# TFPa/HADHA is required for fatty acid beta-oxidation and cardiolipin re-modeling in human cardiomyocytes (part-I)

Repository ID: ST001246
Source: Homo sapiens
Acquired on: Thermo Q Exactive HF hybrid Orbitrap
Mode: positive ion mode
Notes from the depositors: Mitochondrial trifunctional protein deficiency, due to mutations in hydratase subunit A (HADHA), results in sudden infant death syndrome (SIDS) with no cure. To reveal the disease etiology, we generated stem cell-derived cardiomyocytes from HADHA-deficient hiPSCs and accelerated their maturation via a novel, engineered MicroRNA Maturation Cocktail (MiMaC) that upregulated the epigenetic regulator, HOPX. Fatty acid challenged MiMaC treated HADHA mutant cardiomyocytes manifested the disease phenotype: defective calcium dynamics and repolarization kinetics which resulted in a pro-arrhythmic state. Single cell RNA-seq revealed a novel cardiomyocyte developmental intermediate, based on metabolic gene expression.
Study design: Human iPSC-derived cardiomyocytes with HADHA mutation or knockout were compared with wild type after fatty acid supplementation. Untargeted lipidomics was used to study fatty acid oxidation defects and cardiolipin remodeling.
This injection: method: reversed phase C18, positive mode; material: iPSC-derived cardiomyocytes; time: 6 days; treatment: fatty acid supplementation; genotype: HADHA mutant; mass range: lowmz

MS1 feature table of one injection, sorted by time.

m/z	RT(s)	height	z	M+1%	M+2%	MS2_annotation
149.023	504	2.5e7	-	-	-	C8H5O3+
163.133	505	3.3e6	-	-	-
124.087	506	3.5e5	-	-	-
131.162	507	2.8e6	-	-	-
125.107	507	4.7e5	-	-	-
342.168	508	2.5e5	-	-	-
214.109	509	2.4e5	-	-	-
214.099	515	9.1e5	-	-	-
214.109	515	2.8e5	-	-	-
149.023	516	2.5e7	-	-	-	C8H5O3+
198.177	517	2.6e5	-	-	-
214.070	518	3.0e5	-	-	-
131.162	518	2.8e6	-	-	-
130.162	518	5.3e5	-	-	-
149.023	519	2.5e7	-	-	-	C8H5O3+
279.173	519	2.5e5	-	-	-
163.133	519	3.2e6	-	-	-
129.102	519	5.7e5	-	-	-
135.084	520	5.2e5	-	-	-
149.023	525	2.8e7	-	-	-	C8H5O3+
131.162	525	2.8e6	-	-	-
130.153	528	2.5e5	-	-	-
214.071	528	2.7e5	-	-	-
279.173	531	2.6e5	-	-	-
214.074	531	5.7e5	-	-	-
198.177	534	2.9e5	-	-	-
130.153	535	2.5e5	-	-	-
149.023	535	3.2e7	-	-	-	C8H5O3+
163.133	535	3.4e6	-	-	-
130.162	536	5.2e5	-	-	-
131.162	537	2.9e6	-	-	-
214.109	537	2.7e5	-	-	-
149.023	538	2.5e7	-	-	-	C8H5O3+
125.107	540	4.7e5	-	-	-
124.087	540	3.3e5	-	-	-
129.102	541	6.2e5	1	6	-
214.071	541	2.5e5	-	-	-
130.166	542	2.5e5	-	-	-
149.023	542	2.7e7	-	-	-	C8H5O3+
124.087	542	3.4e5	-	-	-
342.168	542	2.9e5	-	-	-
144.175	543	7.3e5	1	16	-
198.177	545	2.7e5	-	-	-
132.138	547	8.0e5	-	-	-
149.023	548	3.1e7	-	-	-	C8H5O3+
131.162	549	3.0e6	-	-	-
149.023	550	2.7e7	-	-	-	C8H5O3+
130.161	551	6.4e5	-	-	-
149.023	552	3.1e7	1	9	-	C8H5O3+
279.173	552	3.1e5	-	-	-
279.145	554	2.8e5	-	-	-
279.141	556	3.7e5	-	-	-
130.153	556	2.7e5	-	-	-
124.087	557	3.0e5	-	-	-
163.133	557	3.4e6	-	-	-
158.027	558	1.0e7	-	-	-
160.023	558	5.4e5	-	-	-
130.165	559	2.8e5	-	-	-
149.016	560	2.5e5	-	-	-
130.163	561	4.5e5	-	-	-
131.163	561	3.0e6	-	-	-
149.023	562	3.0e7	-	-	-	C8H5O3+
279.145	563	3.2e5	-	-	-
130.154	564	3.1e5	-	-	-
198.177	564	2.7e5	-	-	-
149.023	564	2.9e7	-	-	-	C8H5O3+
124.087	564	3.4e5	-	-	-
214.109	565	2.5e5	-	-	-
132.138	566	8.8e5	-	-	-
214.071	569	2.6e5	-	-	-
131.162	572	3.1e6	-	-	-
135.084	572	5.5e5	-	-	-
132.138	575	9.1e5	1	10	-
198.177	575	3.0e5	1	21	-
130.153	576	2.6e5	-	-	-
149.023	578	3.1e7	-	-	-	C8H5O3+
131.162	578	3.1e6	-	-	-
750.558	578	2.5e5	-	-	-
149.023	579	3.2e7	-	-	-	C8H5O3+
279.145	581	2.8e5	-	-	-
130.162	583	5.5e5	-	-	-
149.023	585	3.0e7	-	-	-	C8H5O3+
247.167	585	3.1e5	-	-	-
124.087	585	3.1e5	-	-	-
131.162	586	3.1e6	-	-	-
130.162	586	6.1e5	-	-	-
135.084	587	5.6e5	-	-	-
214.109	588	2.7e5	-	-	-
198.177	590	2.6e5	-	-	-
130.153	591	2.7e5	-	-	-
213.230	593	2.4e5	-	-	-
149.023	595	3.0e7	-	-	-	C8H5O3+
214.102	596	1.2e6	-	-	-
214.074	596	4.7e5	-	-	-
279.145	597	3.0e5	-	-	-
214.071	598	3.0e5	-	-	-
279.173	599	2.9e5	-	-	-
130.161	600	5.9e5	-	-	-
129.102	600	6.8e5	-	-	-
150.027	602	3.0e6	1	3	-
214.099	602	1.1e6	-	-	-
163.133	605	3.4e6	-	-	-
135.084	605	5.6e5	-	-	-
149.016	606	3.5e5	-	-	-
279.145	606	3.2e5	-	-	-
130.161	606	6.5e5	-	-	-
124.087	606	3.5e5	-	-	-
142.004	606	2.6e5	-	-	-
214.109	609	2.6e5	-	-	-
198.177	609	2.8e5	-	-	-
158.027	610	1.0e7	-	-	-
149.016	610	2.7e5	-	-	-
149.023	612	3.6e7	-	-	-	C8H5O3+
131.162	613	3.3e6	-	-	-
149.023	614	3.2e7	-	-	-	C8H5O3+
149.023	618	3.2e7	-	-	-	C8H5O3+
213.232	618	2.5e5	-	-	-
135.084	618	4.9e5	1	12	-
239.225	618	2.6e5	-	-	-
188.055	619	5.5e5	-	-	-
279.173	620	2.9e5	-	-	-
210.084	621	2.6e5	-	-	-
198.177	621	2.6e5	-	-	-
132.138	622	9.2e5	-	-	-
848.769	622	2.8e5	1	75	-
279.145	622	2.7e5	-	-	-
149.019	622	5.5e5	-	-	-
874.785	622	4.9e5	1	57	-
149.016	622	2.7e5	-	-	-
879.741	623	3.1e5	1	59	-
130.166	624	2.4e5	-	-	-
900.802	624	2.5e5	-	-	-
149.023	626	3.9e7	1	9	-	C8H5O3+
129.102	627	6.7e5	-	-	-
198.177	628	2.6e5	-	-	-
149.017	629	4.2e5	-	-	-
342.168	630	2.6e5	-	-	-
206.894	633	3.1e5	-	-	-
149.023	633	3.8e7	-	-	-	C8H5O3+
131.162	633	3.3e6	-	-	-
579.293	633	8.6e5	-	-	-
691.418	633	6.0e5	-	-	-
371.240	633	3.6e5	-	-	-
279.145	633	3.5e5	-	-	-
213.231	637	2.4e5	-	-	-
163.133	637	3.4e6	-	-	-
214.070	637	3.1e5	-	-	-
198.177	638	2.7e5	-	-	-
149.023	638	3.2e7	-	-	-	C8H5O3+
163.133	639	3.5e6	-	-	-
214.074	642	4.1e5	-	-	-
163.133	642	3.2e6	-	-	-
125.107	642	5.2e5	-	-	-
279.173	643	3.1e5	-	-	-
149.023	643	3.3e7	-	-	-	C8H5O3+
876.801	643	1.6e6	1	70	22	TG 52:2, C55H102O6 [M+NH4]+
850.786	643	1.4e6	1	65	16
855.741	643	5.8e5	1	60	23
824.770	643	4.0e5	1	46	-
883.762	643	2.5e5	-	-	-
881.757	644	8.2e5	-	-	-
135.084	644	5.6e5	-	-	-
130.153	644	2.7e5	-	-	-
902.817	645	1.0e6	1	62	30
882.760	645	6.2e5	-	-	-
907.772	645	5.3e5	1	68	22
150.027	647	3.0e6	-	-	-
130.154	648	2.8e5	-	-	-
279.145	648	2.6e5	-	-	-
149.023	648	3.5e7	-	-	-	C8H5O3+
131.162	648	3.5e6	-	-	-
750.557	649	2.6e5	1	38	-
210.084	650	2.4e5	-	-	-
130.161	650	6.9e5	-	-	-
141.000	651	3.7e6	-	-	-
187.058	652	5.7e5	-	-	-
149.023	654	4.3e7	1	9	-	C8H5O3+
301.141	654	2.1e7	1	17	-
121.028	654	4.1e5	-	-	-
414.270	654	1.4e6	-	-	-
317.115	654	9.9e5	-	-	-
216.923	654	8.4e5	-	-	-
279.173	654	3.3e5	-	-	-
247.167	655	2.7e5	-	-	-
149.023	657	3.5e7	1	9	-	C8H5O3+
130.153	657	2.6e5	-	-	-
214.071	663	2.6e5	-	-	-
214.074	665	6.2e5	-	-	-
214.109	665	3.1e5	-	-	-
149.030	665	2.5e5	-	-	-
852.801	666	3.0e5	1	43	-
878.817	666	6.0e5	1	56	16
909.788	666	3.9e5	1	54	-
883.772	666	2.9e5	1	76	-
904.833	668	6.1e5	1	66	-
149.016	668	3.1e5	-	-	-
130.153	668	2.7e5	-	-	-
198.177	668	2.8e5	-	-	-
149.019	669	6.4e5	-	-	-
163.133	670	3.4e6	-	-	-
149.023	671	4.0e7	1	9	-	C8H5O3+
413.266	671	5.1e6	-	-	-
580.296	671	3.4e5	-	-	-
480.396	671	2.7e5	-	-	-
132.138	672	9.4e5	-	-	-
135.084	673	5.9e5	-	-	-
124.087	673	3.7e5	-	-	-
130.153	676	2.8e5	-	-	-
279.173	676	3.5e5	-	-	-
303.147	678	4.4e5	-	-	-
279.145	678	3.5e5	-	-	-
163.133	679	3.4e6	-	-	-
214.071	679	3.2e5	-	-	-
131.163	681	3.0e6	-	-	-
135.084	681	5.7e5	-	-	-
214.109	681	2.7e5	-	-	-
537.395	682	2.9e5	-	-	-
415.273	682	2.6e5	-	-	-
149.023	685	3.5e7	-	-	-	C8H5O3+
163.133	685	3.2e6	-	-	-
210.084	686	3.7e5	-	-	-
163.133	687	3.3e6	-	-	-
132.138	687	9.0e5	-	-	-
279.145	687	3.7e5	-	-	-
214.109	688	3.8e5	-	-	-
129.102	688	6.7e5	-	-	-
149.016	689	2.8e5	-	-	-
130.153	689	2.8e5	-	-	-
214.071	689	2.6e5	-	-	-
163.133	692	3.3e6	-	-	-
149.030	694	2.7e5	-	-	-
121.028	695	3.7e5	-	-	-
729.652	696	1.2e6	1	60	19
369.352	696	2.8e6	1	27	-	C27H45+
279.145	696	3.2e5	-	-	-
149.016	696	3.1e5	-	-	-
724.697	697	8.7e5	1	72	20
226.951	699	6.3e5	-	-	-
130.162	700	6.9e5	-	-	-
149.030	700	3.2e5	-	-	-
131.162	701	3.6e6	-	-	-
214.102	702	1.2e6	-	-	-
135.084	702	5.9e5	-	-	-
163.133	703	3.4e6	-	-	-
149.023	704	4.8e7	1	9	-	C8H5O3+
580.296	704	3.1e5	-	-	-
130.161	704	7.5e5	-	-	-
691.418	705	4.4e5	-	-	-
371.240	705	3.4e5	-	-	-
150.027	709	3.7e6	-	-	-
198.177	710	3.2e5	-	-	-
130.153	711	3.1e5	-	-	-
135.084	712	6.1e5	-	-	-
149.023	713	5.2e7	1	8	-	C8H5O3+
131.162	713	3.9e6	-	-	-
163.133	713	3.4e6	-	-	-
279.173	713	5.9e5	-	-	-
198.177	714	2.7e5	1	22	-
149.017	715	3.6e5	-	-	-
214.071	715	2.6e5	-	-	-
131.162	715	3.7e6	-	-	-
130.153	715	3.1e5	-	-	-
130.154	717	2.5e5	-	-	-
124.087	718	2.6e5	-	-	-
214.102	718	1.2e6	-	-	-
159.030	718	8.8e5	-	-	-
149.023	719	4.8e7	-	-	-	C8H5O3+
210.084	721	3.8e5	-	-	-
135.084	722	6.9e5	-	-	-
135.084	723	6.7e5	-	-	-
149.023	724	6.9e7	1	8	-	C8H5O3+
131.162	724	4.3e6	-	-	-
450.358	724	3.6e5	-	-	-
691.419	724	3.3e5	-	-	-
663.453	724	3.1e5	-	-	-
217.088	725	1.0e6	-	-	-
198.177	725	3.1e5	-	-	-
141.000	726	3.5e6	-	-	-
149.016	726	5.3e5	-	-	-
130.153	727	3.8e5	-	-	-
214.032	727	2.5e5	-	-	-
233.112	727	4.6e5	-	-	-
149.023	728	6.8e7	1	9	-	C8H5O3+
279.136	728	2.6e5	-	-	-
130.154	729	3.4e5	-	-	-
135.084	730	7.3e5	-	-	-
532.439	730	5.1e5	-	-	-
279.182	730	2.5e5	-	-	-
338.341	730	5.8e5	-	-	-
149.016	730	4.6e5	-	-	-
209.081	731	4.3e6	-	-	-
163.133	733	3.3e6	-	-	-
151.027	733	4.0e5	-	-	-
130.161	733	9.5e5	-	-	-
130.153	734	4.2e5	-	-	-
160.023	734	5.4e5	-	-	-
214.071	734	3.0e5	-	-	-
149.023	735	6.2e7	-	-	-	C8H5O3+
131.162	735	4.8e6	-	-	-
214.105	735	5.0e5	-	-	-
214.952	735	3.0e5	-	-	-
214.109	735	2.9e5	-	-	-
132.138	736	1.3e6	1	5	-
502.316	737	3.1e5	-	-	-
392.288	738	5.1e6	1	15	-
367.267	738	3.9e6	-	-	-
211.194	738	2.7e6	1	12	35
279.145	738	6.3e5	-	-	-
265.144	738	6.3e5	1	11	-
419.315	738	3.6e5	-	-	-
315.210	738	2.9e5	-	-	-
191.070	738	3.3e6	1	13	-	C11H11O3+
167.034	738	1.3e6	-	-	-
533.443	738	3.1e5	-	-	-
121.028	739	6.0e5	-	-	-
218.084	740	3.3e5	-	-	-
149.023	741	6.5e7	-	-	-	C8H5O3+
369.351	741	5.2e5	-	-	-
214.954	741	2.7e5	-	-	-
213.229	741	2.5e5	-	-	-
216.085	741	7.9e6	-	-	-
141.000	741	3.6e6	1	8	-
214.078	741	1.5e6	-	-	-
130.154	741	4.5e5	-	-	-
130.166	742	3.7e5	-	-	-
135.084	742	5.6e5	-	-	-
210.084	742	4.9e5	-	-	-
663.453	742	2.9e5	-	-	-
214.090	744	1.8e8	1	11	1
231.116	744	9.2e6	-	-	-
137.071	744	2.5e5	-	-	-
131.162	744	5.0e6	-	-	-
149.023	744	7.5e7	1	9	-	C8H5O3+
280.162	744	1.8e7	-	-	-
366.264	744	1.8e7	-	-	-	C21H36NO4+
478.389	744	8.4e6	-	-	-	C29H52NO4+
492.405	744	3.1e6	1	33	-
206.089	744	2.6e6	-	-	-
159.011	745	1.7e6	-	-	-	C6H6O3S [M+H]+
371.315	745	2.5e5	-	-	-
479.392	746	2.6e6	1	19	-
281.165	746	1.8e6	-	-	-
464.373	746	7.9e5	-	-	-
192.073	746	4.4e5	-	-	-
432.238	746	3.2e5	-	-	-
279.182	746	2.7e5	-	-	-
381.283	746	1.8e6	-	-	-
353.252	746	5.4e5	-	-	-
415.211	747	3.1e5	-	-	-
279.159	747	1.0e8	-	-	-
391.284	747	1.9e7	-	-	-
205.086	747	1.9e7	-	-	-	C12H13O3+
380.279	747	7.4e6	-	-	-	C22H38NO4+
150.027	747	5.9e6	-	-	-
338.233	747	1.3e6	-	-	-
283.274	747	6.1e5	-	-	-
447.347	747	4.2e5	-	-	-
132.166	747	2.7e5	-	-	-
239.225	748	5.9e5	-	-	-
149.018	748	4.6e5	-	-	-
750.557	748	3.1e5	-	-	-
254.824	749	3.3e5	-	-	-
301.194	750	4.5e5	-	-	-
144.175	750	1.3e6	-	-	-	C9H22N+
151.027	750	3.9e5	-	-	-
219.048	750	7.3e5	-	-	-
129.102	750	6.9e5	-	-	-	C6H13N2O+
158.027	751	1.2e7	-	-	-
214.074	751	5.8e5	-	-	-
130.162	751	9.9e5	-	-	-
149.016	752	4.5e5	-	-	-
352.248	753	2.3e6	-	-	-	C20H34NO4+
153.139	753	3.6e5	-	-	-
125.107	753	7.4e5	-	-	-
135.084	753	6.7e5	-	-	-
213.232	754	2.6e5	-	-	-
214.952	754	2.4e5	-	-	-
232.119	754	1.0e6	-	-	-
279.182	755	3.0e5	-	-	-
149.023	756	5.8e7	-	-	-	C8H5O3+
163.133	756	3.0e6	-	-	-
214.080	756	1.3e6	-	-	-
281.843	756	2.6e5	-	-	-
196.865	756	2.5e5	-	-	-
130.154	756	3.2e5	-	-	-
130.161	757	1.1e6	-	-	-
243.019	758	3.4e5	-	-	-
262.050	758	2.5e5	-	-	-
156.113	759	1.6e6	-	-	-	C7H14N3O+
139.123	759	7.9e5	-	-	-
229.109	759	3.9e5	-	-	-
256.820	759	3.7e5	-	-	-
345.897	759	2.9e5	-	-	-
335.869	759	2.8e5	-	-	-
339.236	759	2.7e5	-	-	-
225.209	759	2.2e6	1	12	30
323.196	759	1.0e6	1	23	-
129.102	759	8.4e5	-	-	-
368.270	759	5.4e5	-	-	-
277.910	759	5.1e5	-	-	-
